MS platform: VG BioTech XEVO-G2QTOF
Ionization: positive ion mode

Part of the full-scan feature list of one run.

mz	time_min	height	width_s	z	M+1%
141.958	0.11	4.8e1	4	-	-
97.967	0.11	3.2e1	2	-	-
97.972	0.20	4.8e1	3	-	-
97.968	0.26	9.7e1	4	-	-
141.956	0.36	5.8e1	4	-	-
97.967	0.48	1.4e2	2	-	-
97.968	0.68	7.6e1	1	-	-
84.045	1.13	1.4e2	5	-	-
100.038	1.13	6.1e1	5	-	-
70.065	1.20	7.2e1	4	-	-
82.028	1.34	4.0e2	5	-	-
100.039	1.36	1.5e2	8	-	-
84.044	1.48	2.9e2	7	-	-
93.070	1.76	2.4e2	1	-	-
142.122	1.78	1.7e3	3	-	-
121.065	1.81	2.2e3	2	-	-
91.055	1.81	1.4e2	1	-	-
103.058	1.83	4.5e1	3	-	-
119.047	2.05	1.1e2	6	-	-
151.074	2.05	6.2e2	3	1	15
91.055	2.06	1.2e2	2	-	-
120.081	2.27	4.8e2	5	-	-
103.052	2.28	7.7e1	4	-	-
660.259	2.48	8.5e1	2	-	-
661.169	2.48	7.2e1	2	-	-
145.028	2.69	3.8e2	3	-	-
163.039	2.70	2.7e3	4	-	-
117.033	2.70	1.1e2	3	-	-
188.071	2.78	1.3e3	4	1	10
146.060	2.78	1.2e3	3	-	-
118.066	2.78	6.2e2	4	-	-
144.079	2.78	2.9e2	3	-	-
143.073	2.78	2.6e2	4	-	-
142.068	2.78	1.2e2	3	-	-
91.053	2.81	8.8e1	2	-	-
135.080	2.84	3.0e3	5	-	-
103.054	2.84	9.1e1	3	-	-
77.039	2.84	3.7e1	4	-	-
627.149	2.93	2.1e2	2	-	-
774.210	2.94	1.6e2	3	-	-
85.027	2.94	1.1e2	1	-	-
129.054	2.94	4.3e1	1	-	-
773.217	2.94	4.5e2	2	-	-
466.113	2.94	1.6e2	2	-	-
304.063	2.95	1.2e2	3	-	-
145.028	3.06	9.4e2	3	-	-
135.044	3.06	8.1e2	5	-	-
117.031	3.06	6.8e2	2	-	-
89.039	3.06	5.7e2	2	-	-
163.038	3.08	6.7e3	4	-	-
89.034	3.09	6.5e1	8	-	-
165.015	4.17	5.0e1	7	-	-
287.055	4.19	2.8e3	3	1	16
187.100	4.36	4.1e1	6	-	-
177.054	4.53	2.3e2	4	-	-
606.275	4.57	7.4e2	2	-	-
591.286	4.60	8.0e2	4	-	-
169.085	4.60	4.0e2	6	-	-
171.078	4.60	1.9e2	5	-	-
263.142	4.60	1.8e2	5	-	-
171.085	4.60	1.7e2	5	-	-
572.261	4.60	1.5e2	5	-	-
125.098	4.60	6.6e1	5	-	-
592.281	4.63	3.0e2	4	-	-
572.273	4.63	2.9e2	7	-	-
554.276	4.63	8.0e1	5	-	-
572.246	4.63	8.0e1	6	-	-
122.027	4.83	2.2e2	2	-	-
573.270	5.19	9.9e1	2	-	-
283.167	5.24	1.8e2	7	-	-
590.280	5.25	3.6e3	3	1	35
592.266	5.25	1.3e2	5	-	-
170.090	5.36	1.8e2	10	-	-
153.090	5.36	7.2e1	6	-	-
583.221	5.37	8.3e2	14	1	43
123.080	5.37	2.8e2	7	-	-
125.097	5.37	1.5e2	9	-	-
547.199	5.45	1.3e2	12	-	-
584.243	5.45	1.3e2	8	-	-
169.086	5.47	1.7e3	8	-	-
485.256	5.47	6.9e2	7	-	-
169.085	5.82	1.8e3	7	-	-
125.096	5.86	1.3e2	8	-	-
281.161	6.00	9.7e1	4	-	-
281.152	6.01	3.6e2	4	-	-
485.252	6.04	2.5e3	4	-	-
169.085	6.04	2.3e3	4	1	12
299.161	6.04	5.3e2	5	-	-
125.094	6.04	1.1e2	5	-	-
123.081	6.05	1.7e2	6	-	-
169.087	6.71	4.4e2	5	-	-
406.284	6.72	1.1e2	3	-	-
690.346	6.73	1.4e2	3	-	-
123.079	6.86	3.1e2	4	-	-
263.142	6.88	2.7e2	5	-	-
125.096	6.88	1.7e2	7	-	-
293.187	6.88	1.4e2	3	-	-
223.114	6.88	1.3e2	4	-	-
974.534	6.89	1.6e4	4	-	-
469.259	6.89	7.9e3	3	-	-
